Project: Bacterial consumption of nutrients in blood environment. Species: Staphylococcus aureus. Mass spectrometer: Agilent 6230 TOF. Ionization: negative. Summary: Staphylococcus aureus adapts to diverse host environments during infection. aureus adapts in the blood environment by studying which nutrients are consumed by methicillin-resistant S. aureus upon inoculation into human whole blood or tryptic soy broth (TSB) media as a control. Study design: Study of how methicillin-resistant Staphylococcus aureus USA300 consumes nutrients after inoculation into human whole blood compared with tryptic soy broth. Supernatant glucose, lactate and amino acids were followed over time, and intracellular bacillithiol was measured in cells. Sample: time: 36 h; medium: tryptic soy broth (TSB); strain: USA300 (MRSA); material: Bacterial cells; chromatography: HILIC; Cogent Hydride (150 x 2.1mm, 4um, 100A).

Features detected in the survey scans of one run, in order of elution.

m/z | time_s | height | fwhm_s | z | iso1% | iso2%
339.144 | 710 | 1.6e4 | 10 | - | - | -
629.259 | 710 | 1.6e4 | 9 | - | - | -
278.965 | 710 | 1.1e4 | 14 | - | - | -
323.147 | 710 | 1.1e4 | 11 | - | - | -
1086.466 | 710 | 6.5e3 | 13 | 1 | 69 | -
749.296 | 711 | 1.8e4 | 9 | 1 | 46 | -
369.153 | 711 | 1.6e4 | 10 | - | - | -
1042.505 | 711 | 1.3e4 | 9 | 1 | 64 | -
771.278 | 711 | 1.1e4 | 10 | 1 | 43 | -
850.342 | 711 | 8.6e3 | 8 | 1 | 50 | -
1064.486 | 711 | 8.5e3 | 14 | 1 | 59 | -
793.262 | 711 | 7.0e3 | 11 | - | - | -
495.234 | 711 | 6.7e3 | 15 | - | - | -
132.924 | 712 | 2.5e4 | 15 | - | - | -
365.109 | 712 | 2.2e4 | 20 | - | - | -
280.961 | 712 | 1.4e4 | 13 | - | - | -
716.324 | 712 | 1.1e4 | 8 | 2 | 49 | -
282.959 | 712 | 9.9e3 | 15 | - | - | -
367.110 | 712 | 7.6e3 | 8 | - | - | -
402.199 | 713 | 1.8e4 | 21 | 1 | 30 | -
136.886 | 713 | 1.3e4 | 8 | - | - | -
443.015 | 713 | 7.6e3 | 9 | - | - | -
237.983 | 715 | 4.4e4 | 45 | 1 | 11 | 14
144.922 | 715 | 4.3e4 | 52 | - | - | -
134.890 | 715 | 3.5e4 | 10 | - | - | -
90.129 | 715 | 1.1e4 | 38 | - | - | -
778.481 | 715 | 9.7e3 | 12 | 1 | 59 | -
278.127 | 715 | 7.2e3 | 10 | - | - | -
211.082 | 715 | 6.3e3 | 17 | - | - | -
134.865 | 716 | 4.2e4 | 11 | - | - | -
112.937 | 716 | 1.3e4 | 11 | - | - | -
357.038 | 716 | 6.5e3 | 17 | - | - | -
747.316 | 716 | 6.0e3 | 8 | - | - | -
246.851 | 717 | 1.3e4 | 9 | - | - | -
250.847 | 717 | 1.1e4 | 9 | - | - | -
242.150 | 717 | 7.1e3 | 9 | - | - | -
173.830 | 718 | 4.0e4 | 10 | - | - | -
178.863 | 718 | 3.0e4 | 12 | - | - | -
248.850 | 718 | 1.4e4 | 10 | - | - | -
175.827 | 718 | 1.4e4 | 10 | - | - | -
184.857 | 718 | 9.8e3 | 13 | - | - | -
138.867 | 718 | 8.5e3 | 14 | - | - | -
388.185 | 718 | 6.9e3 | 12 | - | - | -
677.277 | 718 | 6.4e3 | 8 | - | - | -
180.861 | 719 | 3.3e4 | 12 | 1 | 11 | 75
760.398 | 719 | 2.0e4 | 14 | 1 | 52 | 21
148.948 | 720 | 8.6e3 | 13 | - | - | -
868.410 | 720 | 5.9e3 | 11 | - | - | -
132.867 | 721 | 4.2e4 | 54 | - | - | -
541.252 | 721 | 1.2e4 | 18 | 1 | 32 | -
238.857 | 722 | 1.6e4 | 35 | - | - | -
519.269 | 722 | 1.3e4 | 19 | - | - | -
721.387 | 722 | 5.8e3 | 11 | - | - | -
158.845 | 723 | 3.4e4 | 34 | - | - | -
126.880 | 723 | 1.0e4 | 14 | - | - | -
166.923 | 723 | 8.6e3 | 23 | - | - | -
442.183 | 723 | 8.1e3 | 18 | - | - | -
801.429 | 723 | 7.7e3 | 15 | - | - | -
521.264 | 723 | 6.9e3 | 18 | - | - | -
173.926 | 723 | 6.7e3 | 21 | - | - | -
384.224 | 724 | 3.1e4 | 14 | 1 | 24 | -
420.201 | 724 | 1.9e4 | 17 | 1 | 30 | 40
242.942 | 724 | 1.2e4 | 18 | - | - | -
551.280 | 724 | 9.2e3 | 19 | - | - | -
232.919 | 724 | 8.3e3 | 27 | - | - | -
452.212 | 724 | 6.3e3 | 14 | - | - | -
190.927 | 724 | 5.9e3 | 20 | - | - | -
128.877 | 724 | 5.7e3 | 19 | - | - | -
174.955 | 725 | 3.6e4 | 17 | - | - | -
164.932 | 725 | 2.1e4 | 14 | - | - | -
163.838 | 725 | 1.5e4 | 33 | - | - | -
240.854 | 725 | 9.5e3 | 33 | - | - | -
858.387 | 725 | 8.7e3 | 16 | 1 | 58 | 62
591.309 | 725 | 7.7e3 | 18 | 1 | 41 | -
836.411 | 725 | 7.7e3 | 17 | 1 | 57 | 52
498.211 | 725 | 7.4e3 | 14 | - | - | -
868.417 | 725 | 5.8e3 | 16 | 1 | 65 | -
800.429 | 726 | 1.7e4 | 14 | - | - | -
647.334 | 726 | 8.9e3 | 10 | 1 | 34 | -
523.323 | 727 | 4.1e4 | 15 | 1 | 33 | 7
995.494 | 727 | 2.0e4 | 11 | 1 | 62 | 22
559.300 | 727 | 1.6e4 | 18 | 1 | 42 | -
163.895 | 727 | 1.2e4 | 36 | - | - | -
581.278 | 727 | 1.1e4 | 19 | 1 | 31 | -
748.312 | 728 | 1.1e4 | 8 | - | - | -
187.860 | 728 | 6.0e3 | 33 | - | - | -
349.163 | 730 | 1.9e4 | 14 | 1 | 20 | 39
313.187 | 730 | 9.8e3 | 15 | - | - | -
849.357 | 730 | 6.8e3 | 7 | 1 | 55 | -
561.297 | 730 | 6.6e3 | 16 | - | - | -
502.225 | 731 | 7.7e3 | 9 | - | - | -
583.272 | 731 | 6.7e3 | 20 | - | - | -
136.862 | 732 | 1.5e4 | 24 | - | - | -
798.292 | 734 | 9.0e3 | 10 | 1 | 55 | 50
537.264 | 734 | 7.2e3 | 18 | - | - | -
707.372 | 734 | 7.1e3 | 15 | - | - | -
740.332 | 735 | 2.6e4 | 9 | 1 | 44 | -
527.236 | 735 | 1.2e4 | 17 | 1 | 34 | -
693.333 | 735 | 1.2e4 | 9 | 1 | 41 | -
396.164 | 735 | 8.0e3 | 12 | 1 | 28 | 37
645.341 | 735 | 5.9e3 | 14 | - | - | -
251.113 | 736 | 1.2e4 | 15 | - | - | -
829.384 | 737 | 8.4e3 | 9 | 1 | 57 | -
1038.001 | 737 | 6.9e3 | 90 | - | - | -
522.244 | 737 | 6.6e3 | 11 | - | - | -
486.267 | 738 | 2.0e4 | 10 | 1 | 34 | -
557.303 | 738 | 1.4e4 | 12 | 1 | 35 | -
546.278 | 738 | 1.1e4 | 13 | 1 | 36 | -
155.865 | 739 | 7.4e3 | 25 | - | - | -
259.815 | 739 | 6.6e3 | 22 | - | - | -
236.968 | 739 | 6.2e3 | 45 | - | - | -
134.890 | 741 | 3.5e4 | 26 | 1 | 16 | 40
735.295 | 741 | 2.8e4 | 8 | 1 | 35 | 47
543.288 | 741 | 1.9e4 | 7 | 1 | 30 | -
745.325 | 741 | 1.2e4 | 8 | 1 | 49 | -
483.197 | 741 | 8.9e3 | 9 | - | - | -
762.346 | 741 | 7.9e3 | 8 | 1 | 41 | -
915.433 | 741 | 7.7e3 | 9 | 1 | 60 | -
631.329 | 741 | 6.8e3 | 13 | - | - | -
937.416 | 741 | 6.4e3 | 11 | 1 | 61 | -
803.284 | 741 | 6.3e3 | 9 | - | - | -
145.923 | 741 | 6.0e3 | 51 | - | - | -
797.276 | 741 | 5.9e3 | 9 | - | - | -
257.818 | 742 | 1.4e4 | 21 | - | - | -
83.975 | 742 | 9.6e3 | 39 | - | - | -
793.255 | 742 | 7.4e3 | 9 | 1 | 43 | 77
205.839 | 742 | 6.7e3 | 39 | - | - | -
775.304 | 742 | 5.9e3 | 9 | 1 | 59 | -
309.086 | 743 | 2.4e4 | 12 | 1 | 17 | 35
387.102 | 743 | 1.6e4 | 15 | - | - | -
166.832 | 744 | 2.0e4 | 34 | - | - | -
255.821 | 744 | 1.7e4 | 21 | - | - | -
153.868 | 744 | 9.6e3 | 26 | - | - | -
197.807 | 744 | 7.8e3 | 21 | - | - | -
1080.604 | 745 | 1.5e4 | 7 | 1 | 65 | 25
207.835 | 745 | 6.7e3 | 33 | - | - | -
195.811 | 745 | 6.6e3 | 25 | - | - | -
134.865 | 746 | 4.1e4 | 26 | - | - | -
232.922 | 748 | 8.0e3 | 8 | - | - | -
310.151 | 749 | 1.8e4 | 8 | 1 | 21 | -
264.145 | 749 | 8.5e3 | 9 | - | - | -
327.141 | 750 | 4.8e4 | 8 | 1 | 19 | -
502.244 | 750 | 4.0e4 | 8 | 1 | 24 | 11
98.957 | 750 | 1.3e4 | 23 | - | - | -
157.009 | 750 | 1.0e4 | 37 | - | - | -
826.404 | 750 | 9.8e3 | 7 | 1 | 40 | -
521.251 | 751 | 6.5e3 | 5 | - | - | -
429.166 | 751 | 5.7e3 | 6 | - | - | -
700.336 | 752 | 2.0e4 | 6 | 1 | 40 | 15
630.345 | 753 | 3.4e4 | 5 | 1 | 35 | -
413.065 | 753 | 2.0e4 | 7 | 1 | 20 | 42
652.326 | 753 | 1.6e4 | 5 | - | - | -
491.082 | 753 | 1.3e4 | 6 | - | - | -
615.187 | 753 | 9.2e3 | 5 | - | - | -
537.173 | 753 | 8.4e3 | 7 | - | - | -
829.334 | 753 | 7.4e3 | 5 | - | - | -
420.201 | 753 | 7.1e3 | 6 | - | - | -
335.057 | 754 | 2.7e4 | 14 | 1 | 16 | 39
210.962 | 754 | 1.4e4 | 25 | - | - | -
357.037 | 754 | 1.3e4 | 23 | - | - | -
263.096 | 754 | 1.2e4 | 8 | - | - | -
592.284 | 754 | 6.3e3 | 4 | - | - | -
232.929 | 755 | 1.0e4 | 5 | - | - | -
353.008 | 755 | 9.4e3 | 21 | - | - | -
182.029 | 755 | 7.4e3 | 52 | - | - | -
351.082 | 755 | 7.1e3 | 44 | - | - | -
164.943 | 756 | 3.3e4 | 23 | - | - | -
460.222 | 756 | 3.3e4 | 5 | 1 | 27 | -
155.011 | 756 | 2.7e4 | 41 | - | - | -
129.975 | 756 | 1.3e4 | 15 | - | - | -
126.954 | 756 | 7.9e3 | 61 | - | - | -
103.975 | 756 | 7.6e3 | 16 | - | - | -
222.901 | 756 | 6.3e3 | 12 | - | - | -
374.068 | 757 | 2.3e4 | 27 | - | - | -
137.001 | 757 | 6.2e3 | 7 | - | - | -
531.259 | 758 | 8.1e3 | 6 | - | - | -
232.931 | 759 | 8.5e3 | 17 | - | - | -
306.926 | 759 | 7.5e3 | 12 | - | - | -
498.178 | 760 | 8.6e3 | 24 | - | - | -
743.331 | 760 | 8.5e3 | 4 | - | - | -
670.358 | 760 | 7.7e3 | 5 | - | - | -
660.807 | 761 | 4.1e4 | 5 | 2 | 67 | -
671.798 | 761 | 2.4e4 | 5 | 2 | 76 | -
682.791 | 761 | 1.4e4 | 5 | 2 | 77 | -
589.279 | 761 | 1.3e4 | 4 | 2 | 64 | -
1179.564 | 761 | 1.0e4 | 4 | 1 | 63 | -
693.781 | 761 | 7.4e3 | 5 | 2 | 75 | -
600.270 | 761 | 5.9e3 | 4 | - | - | -
816.443 | 762 | 6.2e3 | 4 | - | - | -
823.392 | 764 | 2.8e4 | 5 | 1 | 44 | -
892.397 | 764 | 2.4e4 | 5 | - | - | -
444.209 | 764 | 2.3e4 | 5 | 1 | 27 | -
799.376 | 764 | 1.3e4 | 4 | - | - | -
1158.093 | 764 | 1.2e4 | 25 | 1 | 41 | 15
629.361 | 765 | 5.2e4 | 4 | - | - | -
674.324 | 765 | 2.4e4 | 4 | 1 | 39 | -
282.156 | 765 | 2.2e4 | 5 | - | - | -
581.304 | 765 | 1.9e4 | 5 | - | - | -
318.132 | 765 | 1.7e4 | 5 | - | - | -
551.298 | 765 | 1.5e4 | 5 | - | - | -
